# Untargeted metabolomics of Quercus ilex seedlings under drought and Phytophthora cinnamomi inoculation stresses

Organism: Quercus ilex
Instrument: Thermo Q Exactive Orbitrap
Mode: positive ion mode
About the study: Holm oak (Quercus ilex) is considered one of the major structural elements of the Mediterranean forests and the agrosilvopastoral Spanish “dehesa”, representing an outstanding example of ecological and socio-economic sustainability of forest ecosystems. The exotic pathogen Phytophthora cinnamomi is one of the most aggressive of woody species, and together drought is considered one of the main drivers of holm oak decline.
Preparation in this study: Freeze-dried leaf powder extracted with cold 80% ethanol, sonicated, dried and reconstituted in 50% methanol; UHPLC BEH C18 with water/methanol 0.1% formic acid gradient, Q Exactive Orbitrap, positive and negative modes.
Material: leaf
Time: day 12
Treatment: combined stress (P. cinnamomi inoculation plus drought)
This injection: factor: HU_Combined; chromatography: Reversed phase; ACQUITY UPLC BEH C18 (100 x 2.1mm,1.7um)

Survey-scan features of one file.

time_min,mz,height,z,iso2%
7.66,195.1740,3.1e6,1,-
7.66,213.1845,1.8e6,1,-
7.66,211.1689,1.4e6,1,-
7.66,177.1634,2.6e6,1,-
7.66,814.5765,2.2e6,2,-
7.67,345.1538,5.4e6,1,-
7.67,515.2839,5.0e6,1,5
7.67,277.1192,4.1e6,2,-
7.67,545.3285,2.1e6,1,-
7.67,327.1433,1.9e6,1,-
7.67,165.0907,1.4e6,-,-
7.67,497.2735,1.3e6,1,-
7.68,532.3108,3.2e6,1,-
7.68,249.1456,1.6e6,1,-
7.68,517.2036,1.4e6,1,-
7.69,180.1355,6.1e6,1,-
7.70,307.2626,1.3e6,1,-
7.71,381.2604,1.6e6,-,-
7.73,277.1769,4.1e6,1,-
7.73,233.1507,3.7e6,1,-
7.73,579.2190,1.8e6,1,-
7.74,175.1477,1.7e6,1,-
7.75,541.2245,1.3e6,1,-
7.76,499.2140,3.3e6,1,-
7.77,423.2344,3.2e6,1,-
7.77,203.1791,4.1e6,1,-
7.77,281.2082,1.5e6,1,-
7.78,455.2243,2.9e6,1,-
7.78,555.2766,2.9e6,1,-
7.78,139.0543,1.5e6,-,-
7.78,363.3097,3.8e6,1,-
7.78,327.2887,2.7e6,1,-
7.78,221.1895,2.1e6,-,-
7.78,345.2993,1.4e6,1,-
7.78,309.2782,1.4e6,1,-
7.79,279.1926,7.2e6,1,-
7.79,291.2677,2.3e6,1,-
7.80,505.2033,1.9e6,1,-
7.80,283.0807,2.3e6,1,-
7.80,453.2107,1.3e6,1,-
7.81,245.1507,3.8e6,1,-
7.82,205.1583,2.0e6,1,-
7.84,231.1351,3.4e6,1,-
7.85,251.1249,3.8e6,1,-
7.85,227.1038,1.9e6,1,-
7.86,235.1662,2.6e6,-,-
7.86,579.2190,1.4e6,1,-
7.87,529.3336,2.1e6,1,-
7.87,227.1637,1.3e6,-,-
7.88,244.1904,1.1e7,1,-
7.88,226.1797,7.3e6,1,-
7.88,535.2504,1.5e6,1,-
7.88,351.2135,4.2e6,1,-
7.89,251.1613,5.7e6,1,-
7.89,229.1795,5.7e6,1,-
7.89,527.2453,4.6e6,1,5
7.90,345.2993,2.2e6,1,-
7.90,625.3186,1.3e6,1,-
7.90,363.3098,2.2e6,-,-
7.91,277.1770,5.3e6,-,-
7.91,255.1950,1.5e6,1,-
7.92,359.0754,1.5e6,1,-
7.92,293.2106,1.3e6,1,-
7.92,315.1925,2.3e6,1,-
7.92,381.0573,1.6e6,1,-
7.93,673.3910,3.2e6,1,11
7.95,282.2035,9.5e6,1,-
7.95,228.1954,6.3e6,1,-
7.95,250.1773,4.4e6,1,-
7.95,165.1270,1.4e6,-,-
7.95,275.1612,1.4e6,1,-
7.96,517.2398,2.0e6,1,-
7.97,249.1456,1.3e6,-,-
7.99,277.1769,7.0e6,1,-
7.99,423.2345,2.7e6,1,-
7.99,255.1950,2.2e6,1,-
7.99,237.1844,1.3e6,-,-
7.99,203.1791,3.4e6,1,-
8.00,539.2817,4.5e6,1,6
8.00,233.1507,3.4e6,1,-
8.00,193.1584,2.6e6,1,-
8.00,221.1895,2.0e6,1,-
8.01,235.1662,1.8e6,-,-
8.03,125.9860,8.5e6,-,-
8.05,367.2811,3.5e6,1,-
8.05,521.2711,2.4e6,1,-
8.05,239.1248,1.8e6,-,-
8.07,277.1769,7.8e6,1,-
8.07,805.1725,1.4e6,1,12
8.07,531.3493,3.6e6,1,-
8.07,501.2085,2.5e6,1,-
8.07,255.1949,2.4e6,1,-
8.07,783.1908,1.3e6,1,-
8.07,105.0332,1.3e6,-,-
8.09,383.2761,1.2e7,1,2
8.09,537.2661,1.0e7,1,-
8.09,307.2626,2.6e6,1,-
8.09,277.1192,1.8e6,2,-
8.09,345.1538,1.3e6,1,-
8.10,231.1351,4.3e6,1,-
8.10,209.1533,2.4e6,1,-
8.10,279.1926,4.0e6,1,-
8.10,404.2060,1.3e6,1,-
8.11,409.1614,4.3e6,1,-
8.12,689.3862,2.0e6,1,9
8.13,385.2917,4.2e6,1,-
8.14,184.9852,2.5e6,-,-
8.14,379.2448,1.7e6,1,-
8.15,125.9860,8.8e6,-,-
8.15,259.1664,1.3e6,1,-
8.16,355.2449,3.4e6,1,-
8.16,333.2630,2.8e6,1,-
8.17,237.1846,1.6e6,1,-
8.19,671.3755,7.0e6,1,-
8.19,529.3338,4.2e6,1,-
8.19,531.3497,4.2e6,1,5
8.19,527.2455,2.4e6,1,-
8.19,353.2293,2.7e6,1,-
8.20,451.3199,3.8e6,1,-
8.20,453.3357,1.0e7,1,5
8.20,205.1584,2.7e6,1,-
8.20,557.2924,2.7e6,1,-
8.20,541.2976,2.2e6,1,-
8.20,471.3463,1.4e6,1,-
8.21,489.3567,4.7e6,1,7
8.21,668.4360,2.6e6,1,-
8.21,231.1352,6.5e6,1,-
8.21,209.1533,3.8e6,1,-
8.22,261.1821,3.7e6,1,-
8.23,325.2732,2.6e6,1,-
8.23,221.1896,1.5e6,-,-
8.24,279.1927,3.3e6,1,-
8.25,513.2298,7.3e6,1,5
8.28,259.0937,2.2e6,1,-
8.28,203.1792,6.5e6,1,-
8.28,276.2682,1.6e6,1,-
8.29,251.1613,2.9e6,1,-
8.29,193.1584,1.5e6,-,-
8.29,211.1689,1.4e6,1,-
8.30,341.2657,1.8e6,1,-
8.32,531.3495,2.4e6,-,-
8.32,140.0679,1.8e6,-,-
8.32,259.1664,1.5e6,1,-
8.35,555.2766,3.3e6,1,-
8.36,519.2556,1.6e6,1,-
8.37,255.1561,1.7e6,1,-
8.37,581.2347,1.3e6,1,-
8.38,367.2813,1.1e7,1,2
8.40,125.9860,8.8e6,-,-
8.43,249.1457,3.7e6,1,-
8.43,529.3337,3.4e6,1,-
8.43,537.2660,1.6e6,1,-
8.44,249.1093,2.3e6,1,-
8.44,279.1926,1.3e6,1,-
8.46,847.1830,2.7e6,1,14
8.46,825.2013,2.2e6,1,16
8.46,317.1718,1.5e6,1,-
8.48,279.0988,1.7e6,1,-
8.48,191.1426,2.3e6,1,-
8.49,437.1927,9.5e6,1,4
8.49,415.2107,2.7e6,1,-
8.49,432.2373,1.8e6,1,-
8.50,521.2712,4.5e6,1,-
8.50,425.2502,1.5e6,1,-
8.51,625.3185,2.8e6,1,7
8.51,123.1165,2.3e6,1,-
8.51,253.0742,1.7e6,1,-
8.51,321.1453,1.3e6,2,-
8.51,275.2001,1.3e6,1,-
8.52,181.1219,1.8e6,1,-
8.53,245.1145,1.1e7,1,-
8.53,105.0333,2.8e6,1,-
8.53,167.0700,1.4e6,-,-
8.54,315.1926,1.5e6,1,-
8.56,293.2834,2.1e6,-,-
8.56,537.2661,2.0e6,1,-
8.58,275.1612,2.7e6,1,-
8.58,259.1664,1.6e6,1,-
8.58,253.1794,1.4e6,-,-
8.61,231.1586,1.3e6,-,-
8.61,555.2766,5.2e6,1,6
8.61,253.1405,2.8e6,1,-
8.61,205.1947,1.3e6,1,-
8.62,825.2013,1.9e6,1,15
8.63,847.1830,1.9e6,1,14
8.63,277.1793,1.8e6,1,-
8.63,294.2059,1.3e6,1,-
8.64,299.1613,8.6e6,1,-
8.64,221.1168,3.1e6,1,-
8.64,309.2053,1.3e6,-,-
8.64,199.1689,2.1e6,1,-
8.64,111.1166,2.0e6,-,-
8.65,437.1926,1.7e6,1,-
8.67,261.1821,1.1e7,1,-
8.67,221.1896,2.6e6,1,-
8.68,365.2655,1.8e6,1,-
8.68,523.2869,1.3e6,1,-
8.69,263.1976,2.8e6,1,-
8.69,172.1692,2.6e6,1,-
8.69,527.2453,1.2e7,1,6
8.71,309.2783,1.7e6,1,-
8.72,369.2969,9.2e6,1,-
8.72,673.3911,1.6e6,1,-
8.72,291.2677,1.5e6,1,-
8.73,135.0800,3.8e6,-,-
8.73,521.2710,1.4e6,-,-
8.73,311.2939,1.5e6,1,-
8.73,444.2372,1.5e6,1,-
8.74,446.2528,3.7e6,-,-
8.74,347.3149,2.9e6,1,-
8.74,476.2633,2.8e6,1,-
8.74,783.5003,2.1e6,1,17
8.74,868.3733,2.0e6,-,-
8.74,462.2478,1.5e6,1,-
8.74,474.2841,9.9e6,1,5
8.74,846.4407,7.8e6,1,17
8.74,119.0851,7.7e6,1,-
8.74,135.0801,6.9e6,1,-
8.74,499.1629,6.2e6,1,5
8.74,299.1484,2.3e6,1,-
8.74,483.1856,1.6e6,1,-
8.75,434.1841,3.1e6,2,-
8.75,505.1800,1.5e6,1,-
8.75,107.0853,1.4e6,-,-
8.75,243.0955,1.0e7,2,-
8.75,483.2480,5.7e6,1,-
8.75,460.2684,5.7e6,1,4
8.75,281.1379,4.3e6,1,-
8.75,867.3700,3.9e6,-,-
8.75,227.0821,2.6e6,2,-
8.75,247.5956,2.5e6,2,-
8.75,236.0876,2.3e6,-,-
8.75,488.2996,1.9e6,1,-
8.75,458.2525,1.6e6,1,-
8.75,252.1007,1.3e6,2,-
8.78,200.2370,8.6e6,1,-
8.78,423.2346,1.8e6,1,-
8.79,817.4331,1.9e6,1,-
8.80,369.2969,8.9e6,1,2
8.81,419.2396,1.8e6,1,-
8.81,249.1456,2.2e6,1,-
8.81,227.1638,1.3e6,1,-
8.81,207.1349,1.3e6,-,-
8.82,263.1976,3.3e6,-,-
8.82,459.4874,1.5e6,1,-
8.82,241.2157,1.3e6,1,-
8.83,309.2782,2.6e6,1,-
8.83,327.2887,1.9e6,1,-
8.83,291.2677,1.9e6,1,-
8.83,521.2710,7.9e6,1,5
8.84,814.4932,1.8e6,1,14
8.84,205.1583,1.3e6,-,-
8.85,489.3564,6.6e6,1,6
8.85,471.3459,4.6e6,1,5
8.85,635.4140,3.2e6,1,10
8.85,261.1820,2.8e6,1,-
8.85,296.2191,2.7e6,1,-
8.85,881.4188,2.6e6,1,14
8.85,468.3286,2.4e6,-,-
8.85,797.4668,1.8e6,1,-
8.85,531.3490,1.6e6,1,-
8.86,275.2001,1.4e6,1,-
8.87,297.1820,2.0e6,1,-
8.92,249.1819,2.4e6,1,-
8.93,489.3565,7.3e6,1,6
8.93,471.3460,4.4e6,1,6
8.93,635.4142,3.0e6,1,-
8.93,539.2825,2.8e6,1,-
8.93,881.4189,2.5e6,1,17
8.93,814.4933,2.1e6,1,12
8.93,203.1063,2.0e6,1,-
8.93,140.0679,2.0e6,-,-
8.93,797.4668,1.7e6,1,-
8.93,221.1168,1.0e7,1,-
8.93,294.2059,8.7e6,1,-
8.93,537.2660,8.2e6,1,-
8.93,277.1793,2.6e6,1,-
8.93,161.0957,1.7e6,-,-
8.93,336.2524,1.7e6,1,-
8.93,325.2707,1.6e6,1,-
8.95,203.1791,3.7e6,-,-
8.97,359.2397,8.0e6,1,3
8.97,354.2843,5.0e6,1,-
8.97,415.2107,7.9e6,1,4
8.97,149.0958,6.4e6,1,-
8.97,453.1665,3.2e6,1,-
8.97,851.3962,2.2e6,1,16
8.99,657.3960,3.7e6,1,10
9.01,249.1819,3.2e6,1,-
9.02,90.9764,2.8e6,-,-
9.04,383.2761,3.0e6,1,-
9.04,333.2029,2.7e6,1,-
9.04,91.0524,1.6e6,-,-
9.05,91.0542,5.3e6,1,-
9.05,76.0737,1.6e6,-,-
9.05,241.1769,3.2e6,1,-
9.05,183.1350,1.4e6,-,-
9.06,263.1976,5.7e6,1,-
9.06,241.2157,2.7e6,1,-
9.07,309.2055,2.7e6,1,-
9.07,221.1168,2.6e6,1,-
9.07,292.2241,2.5e6,1,-
9.07,277.1784,1.4e6,1,-
9.07,349.2706,1.3e6,1,-
9.08,673.3911,1.2e7,1,10
9.08,453.3353,2.6e6,1,-
9.09,272.2579,2.0e6,1,-
9.11,803.4539,1.8e6,1,14
9.11,325.2707,1.5e6,1,-
9.13,235.1689,6.2e6,1,-
9.14,331.1873,1.8e6,1,-
9.15,338.2660,1.6e6,1,-
9.16,290.2837,2.1e6,1,-
9.16,161.0957,1.7e6,-,-
9.16,277.1794,1.1e7,1,-
9.17,263.1977,3.8e6,-,-
9.17,261.1821,2.0e6,1,-
9.18,369.2968,5.7e6,1,-
9.18,437.1926,6.4e6,1,4
9.20,267.1561,1.3e6,-,-
9.21,162.9912,2.6e6,-,-
9.21,281.2082,1.5e6,1,-
9.22,249.1845,1.8e6,1,-
9.22,271.1663,1.3e6,1,-
9.23,345.2030,9.2e6,1,-
9.23,323.2211,5.1e6,1,-
9.23,343.2948,4.3e6,1,-
9.23,365.2769,3.9e6,1,-
9.23,281.1718,1.9e6,1,-
9.24,351.2863,6.7e6,1,-
9.24,539.2816,2.0e6,1,-
9.25,657.3959,2.8e6,1,9
9.26,453.3354,2.8e6,1,-
9.26,389.2290,2.1e6,1,-
9.26,219.1739,1.9e6,1,-
9.27,267.1562,2.9e6,1,-
9.28,191.0851,4.4e6,1,-
9.29,277.1194,1.7e6,1,-
9.30,221.1506,1.8e6,1,-
9.30,367.2811,1.7e6,1,-
9.31,803.4538,3.3e6,1,14
9.31,473.3616,1.6e6,1,-
9.32,338.2658,2.8e6,1,-
9.33,293.2833,1.3e6,1,-
9.34,351.2863,9.0e6,1,3
9.36,391.2447,4.1e6,1,-
9.36,249.1845,1.5e6,1,-
9.37,289.1769,1.8e6,1,-
9.37,273.2207,1.4e6,1,-
9.38,313.2132,6.8e6,1,-
9.39,301.2133,2.2e6,-,-
9.40,289.1534,3.6e6,1,-
9.40,267.1715,1.7e6,-,-
9.40,242.2837,6.0e6,1,-
9.42,149.0229,8.6e6,-,-
9.42,317.1144,1.9e6,1,-
9.42,316.2242,1.4e6,1,-
9.43,318.2398,6.8e6,1,-
9.45,363.2497,1.6e6,1,-
9.45,305.2106,8.0e6,1,-
9.45,228.2681,3.5e6,1,-
9.45,278.2474,2.2e6,1,-
9.45,91.0537,1.5e6,-,-
9.46,90.9764,4.3e6,-,-
9.46,74.0962,4.2e6,-,-
9.46,91.0539,2.3e6,-,-
9.47,351.0987,6.9e6,1,7
9.47,647.2604,1.7e6,1,-
9.47,397.0950,1.5e6,1,-
9.47,372.2163,1.3e6,1,-
9.47,289.1533,1.8e6,1,-
9.48,365.2656,1.4e6,1,-
9.48,296.2580,1.5e6,1,-
9.49,281.1719,4.9e6,1,-
9.49,613.2761,3.2e6,1,10
9.49,259.1899,1.3e6,1,-
9.50,337.2343,1.6e6,-,-
9.50,363.1107,8.8e6,1,-
9.50,395.1371,3.3e6,1,-
9.50,121.0281,2.5e6,-,-
9.51,317.1143,1.1e7,1,7
9.51,338.2316,5.5e6,1,-
9.51,369.1277,3.7e6,1,-
9.51,310.2346,3.3e6,1,-
9.51,347.1330,1.5e6,1,-
9.51,324.2161,2.9e6,1,-
9.51,310.2004,2.6e6,1,-
9.51,288.2531,1.9e6,-,-
9.51,316.2836,1.3e6,-,-
9.53,293.2105,2.9e6,1,-
9.53,273.1818,1.3e6,1,-
9.54,315.1924,5.8e6,1,-
9.58,383.2032,3.5e6,1,-
9.58,295.1665,2.0e6,1,-
9.59,497.3592,2.7e6,1,-
9.59,280.2631,4.6e6,1,-
9.60,200.2006,1.1e7,1,-
9.60,222.1824,8.6e6,1,-
9.60,93.0544,1.3e6,-,-
9.62,293.2083,4.2e6,1,-
